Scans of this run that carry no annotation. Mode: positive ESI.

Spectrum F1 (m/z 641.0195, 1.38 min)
129.1068 / 771
153.0991 / 742
175.0312 / 656
208.0581 / 685
208.9494 / 771
234.8667 / 971
332.9695 / 685
405.9392 / 685
466.0696 / 971
582.6772 / 999

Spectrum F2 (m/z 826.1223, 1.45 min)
146.0607 / 164
201.1211 / 108
205.0958 / 336
207.0806 / 94
288.9439 / 111
471.9521 / 92
540.0137 / 105
604.5048 / 108
622.0352 / 999
623.0272 / 178

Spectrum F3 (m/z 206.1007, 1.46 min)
117.0612 / 83
118.0667 / 272
119.0726 / 64
132.0780 / 120
143.0724 / 87
144.0815 / 170
146.0611 / 588
159.0936 / 66
188.0728 / 999
189.0782 / 118

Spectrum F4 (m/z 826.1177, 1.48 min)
188.0707 / 227
205.1019 / 399
331.0672 / 89
331.9522 / 72
540.0093 / 150
602.0224 / 74
621.9790 / 80
622.0325 / 999
623.0444 / 103
623.0838 / 86

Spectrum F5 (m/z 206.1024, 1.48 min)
118.0639 / 153
130.0627 / 38
132.0828 / 56
143.0749 / 53
144.0790 / 89
146.0605 / 457
147.0640 / 42
159.0919 / 116
188.0712 / 999
189.0746 / 62

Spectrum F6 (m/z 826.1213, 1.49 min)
188.0715 / 229
199.0414 / 58
205.0964 / 294
206.1018 / 73
206.9725 / 67
393.9683 / 62
413.9868 / 57
476.0002 / 65
622.0323 / 999
623.0278 / 194

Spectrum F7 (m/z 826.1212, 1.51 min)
118.0703 / 55
146.0632 / 58
188.0726 / 175
205.0982 / 269
207.0733 / 49
413.9805 / 57
515.6113 / 54
540.0064 / 97
622.0291 / 999
623.0288 / 129

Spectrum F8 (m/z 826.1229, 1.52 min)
146.0596 / 92
188.0691 / 309
205.0981 / 396
206.0999 / 101
269.9389 / 61
393.9697 / 73
540.0018 / 81
622.0311 / 999
623.0327 / 210
717.0414 / 60

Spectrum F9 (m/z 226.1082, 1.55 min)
94.0634 / 86
113.9606 / 69
126.0521 / 142
167.0401 / 79
175.1135 / 81
181.1170 / 92
186.9532 / 74
202.9961 / 122
210.0784 / 86
226.1104 / 999

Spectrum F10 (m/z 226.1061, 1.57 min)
84.0820 / 102
126.0545 / 437
139.0933 / 105
170.1088 / 131
197.1047 / 102
198.9602 / 155
203.8791 / 118
210.0528 / 158
223.0505 / 118
226.1066 / 999

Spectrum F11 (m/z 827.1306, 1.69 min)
144.0816 / 48
188.0721 / 300
205.0986 / 265
267.9431 / 37
351.9620 / 39
477.9867 / 59
540.0103 / 76
558.0180 / 50
622.0291 / 999
623.0389 / 203

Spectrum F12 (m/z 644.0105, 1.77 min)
219.9652 / 61
331.9496 / 42
455.9880 / 42
602.0289 / 110
603.0194 / 49
611.5675 / 42
627.0028 / 42
641.0045 / 212
641.2087 / 47
644.0156 / 999

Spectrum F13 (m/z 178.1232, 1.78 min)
91.0538 / 53
119.0473 / 151
148.9653 / 38
154.9346 / 42
178.1245 / 999

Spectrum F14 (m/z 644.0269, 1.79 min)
81.0359 / 435
125.9924 / 422
288.1256 / 461
290.0063 / 410
342.9892 / 500
476.4008 / 500
518.0662 / 487
640.9991 / 999
641.2563 / 512
641.5283 / 717

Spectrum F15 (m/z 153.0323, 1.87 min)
107.0186 / 256
116.0285 / 380
120.0257 / 341
124.0304 / 318
128.0424 / 225
133.0332 / 720
139.0336 / 341
139.0533 / 279
142.0401 / 705
153.0306 / 999

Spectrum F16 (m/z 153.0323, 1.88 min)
98.0094 / 320
100.0286 / 186
114.9696 / 221
120.0248 / 209
129.0263 / 192
132.9812 / 186
133.0338 / 999
142.9686 / 250
151.0330 / 232
153.0315 / 784

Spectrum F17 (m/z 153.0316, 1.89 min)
91.0236 / 105
98.0153 / 119
107.0194 / 112
113.0035 / 144
120.0269 / 310
125.0054 / 108
133.0357 / 772
142.0403 / 332
150.9849 / 130
153.0334 / 999

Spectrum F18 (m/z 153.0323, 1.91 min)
82.0187 / 113
120.0277 / 409
122.0442 / 167
124.0285 / 185
129.0326 / 116
133.0354 / 999
134.0891 / 113
139.0368 / 101
142.0414 / 334
153.0320 / 361

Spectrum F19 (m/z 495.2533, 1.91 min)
101.1072 / 52
116.0716 / 155
226.9175 / 51
229.1533 / 999
230.1072 / 65
230.1577 / 166
231.1640 / 57
272.1122 / 55
291.0781 / 59
324.0628 / 51

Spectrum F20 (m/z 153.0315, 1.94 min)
89.0074 / 84
98.0141 / 92
102.0129 / 92
114.9686 / 97
119.0357 / 87
120.0333 / 112
129.0315 / 84
133.0352 / 999
142.0428 / 230
153.0329 / 795

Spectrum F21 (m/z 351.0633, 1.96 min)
177.0450 / 259
195.0535 / 394
235.1022 / 166
259.0422 / 106
279.0735 / 125
305.0560 / 999
306.0611 / 240
307.0624 / 137
323.0644 / 195
349.1838 / 127

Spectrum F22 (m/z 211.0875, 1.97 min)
84.0821 / 64
136.0774 / 91
158.0926 / 67
168.0676 / 170
169.0789 / 67
169.1305 / 61
186.9643 / 75
195.1036 / 67
196.0645 / 216
211.0840 / 999

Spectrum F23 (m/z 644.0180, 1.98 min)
129.1043 / 62
151.0621 / 76
336.2208 / 104
437.9859 / 94
551.5815 / 85
602.0233 / 69
641.0147 / 87
641.3779 / 90
642.2008 / 106
644.0117 / 999

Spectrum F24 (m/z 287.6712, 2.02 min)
88.0396 / 639
90.0548 / 839
102.0532 / 719
138.0646 / 719
172.1120 / 699
187.0542 / 679
187.1140 / 999
209.0522 / 679
229.1044 / 799
260.0591 / 719

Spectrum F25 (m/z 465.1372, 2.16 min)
120.0798 / 175
165.0105 / 138
183.1415 / 120
265.1054 / 120
286.0987 / 129
315.1474 / 138
403.1922 / 151
409.1051 / 123
446.1299 / 123
465.1383 / 999

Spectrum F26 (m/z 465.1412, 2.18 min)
145.0606 / 102
203.1019 / 108
230.0813 / 177
271.1019 / 135
322.1587 / 153
385.1491 / 207
431.1434 / 147
462.1691 / 111
462.2133 / 111
465.1392 / 999

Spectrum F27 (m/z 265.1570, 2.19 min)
103.0398 / 115
120.0811 / 999
121.0851 / 153
126.0953 / 58
168.0554 / 58
232.0279 / 91
237.1187 / 60
248.1699 / 55
262.1354 / 60
262.7097 / 64

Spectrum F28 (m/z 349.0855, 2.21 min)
177.0465 / 58
195.0532 / 66
208.0576 / 24
221.0704 / 114
233.0705 / 37
239.0831 / 26
265.0968 / 51
291.0728 / 66
293.0683 / 34
349.0853 / 999

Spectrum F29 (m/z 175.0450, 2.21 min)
79.9997 / 11
120.0247 / 14
126.0444 / 35
133.0346 / 52
142.0380 / 17
146.0167 / 12
146.0430 / 105
155.0477 / 198
161.0488 / 11
175.0448 / 999

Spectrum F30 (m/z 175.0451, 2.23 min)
126.0443 / 28
133.0345 / 63
135.0493 / 39
141.0483 / 14
146.0420 / 123
150.9953 / 16
151.0294 / 22
155.0475 / 247
156.0562 / 11
175.0446 / 999

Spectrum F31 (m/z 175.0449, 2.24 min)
107.0181 / 21
113.0391 / 11
120.0273 / 24
126.0440 / 38
133.0334 / 63
142.0409 / 15
146.0413 / 54
155.0483 / 272
161.0434 / 11
175.0445 / 999

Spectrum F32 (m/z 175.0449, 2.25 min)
108.0340 / 8
126.0446 / 36
132.9784 / 16
133.0315 / 23
135.0479 / 13
142.0398 / 45
146.0415 / 143
150.9841 / 8
155.0467 / 200
175.0446 / 999

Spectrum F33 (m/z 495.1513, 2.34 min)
180.0988 / 137
195.0773 / 70
209.1517 / 48
215.1493 / 49
301.0327 / 44
315.1866 / 44
341.1845 / 48
375.2049 / 91
493.2312 / 46
495.1512 / 999

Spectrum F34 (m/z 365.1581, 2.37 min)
182.0815 / 11
305.1571 / 109
306.1611 / 17
363.1626 / 999
365.1582 / 114

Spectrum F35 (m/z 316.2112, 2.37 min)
86.0948 / 70
102.0898 / 211
159.1131 / 299
187.1130 / 137
199.1354 / 82
210.0977 / 80
231.0818 / 76
284.1825 / 88
287.1717 / 74
316.2141 / 999

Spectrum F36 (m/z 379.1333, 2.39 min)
207.0552 / 15
233.0742 / 10
261.1295 / 21
277.0953 / 16
319.1371 / 205
320.1383 / 40
377.1423 / 999
379.1343 / 321

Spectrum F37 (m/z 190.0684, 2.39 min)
126.0456 / 47
127.0432 / 22
131.0386 / 25
138.9837 / 26
139.0527 / 121
148.0583 / 59
161.0641 / 247
163.0305 / 20
168.0569 / 48
190.0686 / 999

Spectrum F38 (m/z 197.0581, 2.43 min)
133.0358 / 58
139.0530 / 157
142.0401 / 50
146.0421 / 117
155.0455 / 116
159.0514 / 53
168.0558 / 735
170.0526 / 69
195.0575 / 42
197.0591 / 999

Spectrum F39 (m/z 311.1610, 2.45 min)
84.0830 / 73
85.8793 / 64
129.1012 / 89
134.1122 / 65
193.0962 / 155
209.1294 / 66
211.1103 / 108
235.1107 / 62
309.1806 / 370
311.1583 / 999

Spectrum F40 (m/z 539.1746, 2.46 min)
201.1202 / 48
213.0609 / 29
239.0879 / 50
341.9365 / 28
393.1533 / 26
419.2265 / 81
420.2291 / 46
437.2376 / 29
537.1887 / 32
539.1759 / 999

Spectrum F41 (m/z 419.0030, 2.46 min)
86.0950 / 155
165.0104 / 97
187.1466 / 88
200.9909 / 123
219.0168 / 139
221.0187 / 147
238.9844 / 154
240.9857 / 84
400.1860 / 116
419.0057 / 999

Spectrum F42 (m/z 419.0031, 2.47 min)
85.0291 / 50
127.0404 / 71
163.0145 / 140
200.9910 / 59
219.0185 / 86
236.9802 / 63
238.9855 / 205
310.9979 / 91
417.2396 / 50
419.0040 / 999

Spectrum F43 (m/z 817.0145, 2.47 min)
221.0197 / 79
240.9832 / 74
416.9955 / 117
417.9932 / 111
419.0041 / 999
420.0064 / 165
421.0019 / 859
422.0050 / 107
422.9975 / 152
617.4915 / 47

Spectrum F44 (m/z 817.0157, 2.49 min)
221.0166 / 39
238.9837 / 123
245.0764 / 37
327.9654 / 39
417.9908 / 110
419.0021 / 999
420.0006 / 236
421.0046 / 823
421.9997 / 125
422.9981 / 234

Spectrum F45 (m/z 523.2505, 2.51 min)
89.0596 / 141
109.0052 / 334
133.0882 / 120
135.0213 / 193
153.0314 / 244
187.0714 / 166
505.2343 / 128
506.2563 / 123
521.2681 / 143
523.2505 / 999

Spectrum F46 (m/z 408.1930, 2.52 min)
349.1837 / 522
350.1885 / 106
408.1931 / 999

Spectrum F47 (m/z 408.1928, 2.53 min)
349.1835 / 547
350.1875 / 110
408.1927 / 999

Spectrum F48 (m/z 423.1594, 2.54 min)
305.1579 / 20
363.1634 / 165
364.1650 / 39
421.1687 / 999
423.1587 / 352

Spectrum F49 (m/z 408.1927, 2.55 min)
349.1839 / 546
350.1884 / 100
408.1930 / 999

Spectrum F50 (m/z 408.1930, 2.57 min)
233.1686 / 27
349.1852 / 503
350.1847 / 73
351.1841 / 29
408.1937 / 999

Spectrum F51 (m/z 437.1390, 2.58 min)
120.0742 / 28
195.0541 / 23
207.0581 / 36
221.0658 / 35
291.1104 / 41
335.1043 / 39
379.1271 / 119
435.1483 / 24
435.2237 / 94
437.1394 / 999

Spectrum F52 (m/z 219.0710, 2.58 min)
126.0473 / 45
146.0417 / 42
155.0437 / 37
159.0490 / 46
161.0651 / 184
168.0552 / 161
177.0634 / 75
181.0630 / 81
190.0722 / 100
219.0719 / 999

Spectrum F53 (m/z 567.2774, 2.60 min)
109.0038 / 363
153.0323 / 116
179.0472 / 159
223.0726 / 128
320.1015 / 119
508.7569 / 125
549.2659 / 358
564.3080 / 125
565.2897 / 190
567.2780 / 999

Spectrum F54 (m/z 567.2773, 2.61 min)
109.0053 / 298
133.0853 / 134
153.0311 / 224
197.0595 / 86
209.2046 / 97
241.0852 / 97
285.1065 / 103
481.2650 / 197
549.2722 / 222
567.2762 / 999

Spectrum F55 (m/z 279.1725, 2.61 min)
86.0974 / 181
120.0822 / 999
121.0862 / 199
129.1045 / 74
151.0856 / 74
154.9762 / 83
164.0765 / 83
233.1644 / 96
265.9648 / 94
279.1757 / 487

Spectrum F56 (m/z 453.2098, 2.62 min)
120.0776 / 61
187.1090 / 37
287.1922 / 43
322.7737 / 38
344.1780 / 44
363.1628 / 86
375.9268 / 37
451.1818 / 183
451.2124 / 290
453.2130 / 999

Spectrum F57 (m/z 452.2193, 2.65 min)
393.2098 / 520
394.2151 / 81
452.2189 / 999

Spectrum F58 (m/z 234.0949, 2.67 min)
126.0455 / 57
139.0514 / 87
146.0408 / 47
159.0323 / 55
161.0696 / 112
163.0296 / 35
183.0779 / 98
205.0919 / 205
212.0821 / 42
234.0951 / 999

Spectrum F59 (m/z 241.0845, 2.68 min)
146.0419 / 188
155.0474 / 69
159.0460 / 72
168.0537 / 164
183.0782 / 99
190.0681 / 188
203.0769 / 126
212.0821 / 329
218.0813 / 91
241.0846 / 999

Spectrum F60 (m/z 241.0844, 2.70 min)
133.0185 / 133
139.0520 / 307
146.0434 / 135
148.0588 / 137
168.0550 / 327
190.0675 / 400
203.0757 / 194
212.0838 / 305
233.0702 / 147
241.0866 / 999

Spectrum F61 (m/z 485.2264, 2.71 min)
423.2244 / 306
424.2278 / 83
429.1698 / 98
467.2224 / 100
468.2127 / 58
481.2610 / 46
482.2659 / 999
483.1736 / 58
483.2705 / 480
485.2289 / 55

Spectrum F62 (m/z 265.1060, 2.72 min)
84.0438 / 69
86.0965 / 102
93.0737 / 71
112.9152 / 94
127.0935 / 59
223.0974 / 55
241.0861 / 53
250.0638 / 79
253.7494 / 69
265.1058 / 999

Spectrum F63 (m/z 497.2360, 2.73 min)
125.1252 / 34
152.0735 / 30
253.1133 / 30
254.0964 / 30
268.1465 / 28
431.2951 / 31
479.2117 / 29
494.2270 / 67
495.2384 / 154
497.2381 / 999

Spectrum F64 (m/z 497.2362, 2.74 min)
437.2359 / 135
438.2426 / 36
495.1366 / 11
495.2413 / 999
497.2430 / 101

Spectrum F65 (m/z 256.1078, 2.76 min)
146.0410 / 55
161.0659 / 132
163.0270 / 38
168.0553 / 47
174.0724 / 36
183.0765 / 140
205.0906 / 191
227.1059 / 218
251.0800 / 39
256.1087 / 999

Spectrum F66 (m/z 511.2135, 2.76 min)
164.0731 / 17
187.1084 / 28
189.0446 / 24
233.0676 / 22
245.0815 / 17
251.0795 / 31
393.2112 / 37
451.2131 / 83
509.2195 / 328
511.2139 / 999

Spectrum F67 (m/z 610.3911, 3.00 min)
89.0599 / 217
133.0869 / 301
177.1128 / 99
459.2827 / 27
591.3597 / 478
592.3660 / 126
593.3558 / 27
607.3624 / 23
608.3860 / 999
610.3918 / 57

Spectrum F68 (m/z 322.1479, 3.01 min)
133.0918 / 55
146.0434 / 85
159.0934 / 47
168.0580 / 137
177.0596 / 50
189.0479 / 50
190.0773 / 44
271.1339 / 77
277.1012 / 49
322.1483 / 999

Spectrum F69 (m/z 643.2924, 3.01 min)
86.0962 / 51
189.0478 / 30
212.9141 / 34
433.7162 / 30
519.7936 / 29
620.3710 / 33
640.3904 / 34
641.3885 / 36
641.5099 / 30
643.2914 / 999

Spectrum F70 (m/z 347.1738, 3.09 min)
89.0594 / 988
158.0819 / 454
188.0688 / 511
204.0676 / 658
210.9725 / 443
218.9889 / 500
261.0581 / 465
267.0989 / 477
345.1729 / 999
345.6627 / 636

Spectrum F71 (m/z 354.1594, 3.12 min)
90.0614 / 49
145.0724 / 67
197.9535 / 40
231.1499 / 39
268.7648 / 36
270.1488 / 36
312.2541 / 38
322.1963 / 37
325.1505 / 50
354.1589 / 999

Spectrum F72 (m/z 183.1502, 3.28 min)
115.9828 / 29
125.9669 / 27
131.9748 / 30
136.0736 / 30
140.1039 / 37
156.1391 / 999
157.1425 / 66
159.9707 / 190
164.0719 / 58
183.1515 / 616

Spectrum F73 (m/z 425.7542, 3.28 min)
89.0585 / 999
133.0856 / 712
144.0788 / 643
166.0919 / 489
177.1099 / 454
188.1024 / 874
221.1402 / 463
232.1282 / 562
240.1080 / 326
417.2489 / 591

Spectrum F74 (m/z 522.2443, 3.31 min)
126.0912 / 170
168.0649 / 232
220.1033 / 161
276.0865 / 166
309.1066 / 454
311.1200 / 323
361.1366 / 202
379.1537 / 999
520.2249 / 192
522.2408 / 308

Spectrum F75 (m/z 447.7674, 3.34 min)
89.0607 / 999
103.0389 / 338
107.0759 / 380
133.0850 / 732
144.0777 / 767
166.0907 / 908
182.0867 / 450
233.0688 / 507
315.1698 / 401
439.2560 / 472

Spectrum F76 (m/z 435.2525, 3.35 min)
89.0612 / 426
90.0582 / 113
102.0671 / 237
103.0383 / 346
133.0869 / 999
146.0974 / 132
147.0972 / 120
155.1030 / 170
177.1107 / 405
199.1260 / 103

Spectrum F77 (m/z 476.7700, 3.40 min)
80.0540 / 427
89.0606 / 999
103.0390 / 849
133.0849 / 508
177.1145 / 352
199.1248 / 393
312.2238 / 341
335.1639 / 381
468.2593 / 445
468.7591 / 341

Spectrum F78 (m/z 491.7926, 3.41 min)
89.0606 / 999
133.0869 / 514
144.0775 / 225
162.0927 / 203
166.0919 / 277
188.1069 / 542
206.0857 / 283
210.1166 / 228
480.7920 / 197
483.2764 / 328

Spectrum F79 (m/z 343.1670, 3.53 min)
137.0618 / 69
137.0937 / 55
155.1122 / 63
181.0842 / 69
237.1334 / 65
297.1696 / 77
313.2396 / 67
322.0877 / 79
332.1446 / 63
343.1667 / 999

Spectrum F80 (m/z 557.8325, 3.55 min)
89.0589 / 999
133.0837 / 901
173.0816 / 485
177.1109 / 595
197.1288 / 364
213.0861 / 306
221.1399 / 785
276.1606 / 416
555.2060 / 543
555.3573 / 329

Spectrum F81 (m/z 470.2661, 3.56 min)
198.1152 / 57
269.1311 / 52
271.1447 / 77
272.1502 / 119
285.1580 / 74
344.1719 / 117
345.1819 / 640
346.1814 / 268
468.2565 / 96
470.2647 / 999

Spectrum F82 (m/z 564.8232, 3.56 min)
89.0596 / 999
103.0398 / 260
117.0887 / 273
133.0854 / 546
144.0769 / 491
177.1129 / 403
193.0504 / 319
235.1179 / 256
563.3163 / 327
564.8210 / 923

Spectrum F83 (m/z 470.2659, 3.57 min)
126.0930 / 74
166.0881 / 98
225.1364 / 40
271.1435 / 95
285.1609 / 161
344.1752 / 111
345.1837 / 498
346.1849 / 184
468.2466 / 40
470.2658 / 999

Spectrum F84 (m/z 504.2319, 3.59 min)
159.0787 / 76
177.1103 / 95
260.1245 / 111
345.1742 / 69
460.2137 / 81
470.2115 / 98
484.1994 / 76
485.2437 / 87
502.2863 / 69
504.2306 / 999

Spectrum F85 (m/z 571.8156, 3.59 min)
89.0605 / 299
103.0378 / 465
133.0871 / 360
177.1124 / 269
221.1392 / 254
243.1535 / 307
281.1801 / 185
561.3373 / 220
569.3491 / 185
571.8147 / 999

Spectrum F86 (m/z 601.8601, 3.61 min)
89.0597 / 999
133.0830 / 589
144.0791 / 280
243.1592 / 268
590.8576 / 430
591.3743 / 231
593.3497 / 646
593.8514 / 317
599.2208 / 443
599.3758 / 260

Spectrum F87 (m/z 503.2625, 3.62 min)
164.1146 / 51
175.1156 / 57
194.0806 / 51
248.0915 / 56
319.1715 / 51
361.1375 / 80
485.2011 / 56
500.2485 / 89
501.2052 / 60
503.2646 / 999

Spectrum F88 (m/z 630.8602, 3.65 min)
89.0600 / 743
133.0858 / 999
250.1084 / 343
305.1570 / 418
467.2244 / 356
591.3065 / 337
622.3571 / 381
622.8575 / 343
628.3260 / 861
630.8645 / 575

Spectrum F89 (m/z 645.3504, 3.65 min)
89.0609 / 806
133.0851 / 710
309.1828 / 605
315.1538 / 543
501.2202 / 692
627.3401 / 719
637.3844 / 701
643.2584 / 999
643.3196 / 675
645.3524 / 657

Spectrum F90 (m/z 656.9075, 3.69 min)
89.0609 / 356
133.0859 / 346
177.1117 / 203
210.1187 / 186
235.1112 / 137
254.1426 / 205
518.2335 / 130
655.1854 / 130
655.2879 / 127
655.3503 / 999

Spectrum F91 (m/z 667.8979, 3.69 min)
89.0624 / 666
133.0854 / 744
143.0713 / 688
185.1150 / 722
193.0495 / 766
297.1774 / 666
370.1623 / 677
622.0292 / 710
665.3399 / 999
665.9323 / 766

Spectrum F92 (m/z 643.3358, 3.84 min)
303.1730 / 818
309.1827 / 260
400.2252 / 255
482.2292 / 181
518.2490 / 476
607.3173 / 191
625.3318 / 255
640.3811 / 203
641.3176 / 228
643.3319 / 999

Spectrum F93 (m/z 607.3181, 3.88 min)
133.0850 / 153
180.1037 / 227
301.1573 / 95
303.1339 / 64
303.1722 / 172
317.1511 / 269
318.1571 / 70
319.1693 / 85
604.2955 / 61
607.3257 / 999

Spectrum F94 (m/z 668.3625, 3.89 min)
81.0343 / 149
209.1235 / 126
275.1780 / 282
385.2230 / 193
387.2170 / 131
500.8214 / 123
524.2216 / 118
615.2486 / 131
624.3804 / 118
668.3648 / 999

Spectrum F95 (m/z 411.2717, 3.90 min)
89.0614 / 93
126.0900 / 140
155.0993 / 145
250.1237 / 99
309.1993 / 104
355.0909 / 110
377.2580 / 104
400.6897 / 118
409.1862 / 129
411.2716 / 999

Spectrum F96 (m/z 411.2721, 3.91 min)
199.1375 / 159
248.9406 / 113
253.1801 / 118
288.8602 / 98
333.9217 / 98
335.2019 / 107
388.0786 / 107
407.9655 / 95
409.2072 / 130
411.2754 / 999

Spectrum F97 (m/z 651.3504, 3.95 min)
130.0877 / 77
178.0778 / 58
244.1261 / 54
323.1825 / 62
329.1750 / 54
360.1326 / 82
468.2448 / 62
648.0430 / 56
649.3282 / 90
651.3597 / 999

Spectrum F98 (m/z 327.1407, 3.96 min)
135.1163 / 82
137.0112 / 77
150.0174 / 90
213.0681 / 87
223.1152 / 92
248.1190 / 102
297.1506 / 82
307.1511 / 95
309.2182 / 92
327.1439 / 999

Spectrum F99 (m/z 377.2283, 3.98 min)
86.0996 / 93
126.0927 / 80
129.1041 / 91
139.1079 / 67
187.0336 / 91
199.1285 / 80
214.1113 / 70
337.1290 / 78
350.1509 / 70
377.2307 / 999

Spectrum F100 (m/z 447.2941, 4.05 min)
128.0714 / 105
161.1359 / 87
167.0699 / 42
199.1515 / 42
243.1278 / 47
271.2104 / 54
428.3177 / 999
429.3177 / 170
430.3269 / 135
447.2949 / 962

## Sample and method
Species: Homo sapiens
MS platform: maXis
Study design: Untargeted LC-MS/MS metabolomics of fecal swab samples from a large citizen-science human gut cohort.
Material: feces
Extract: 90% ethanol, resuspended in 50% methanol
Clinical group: unhealthy (not otherwise specified)
Title: AmericanGut3K dataset
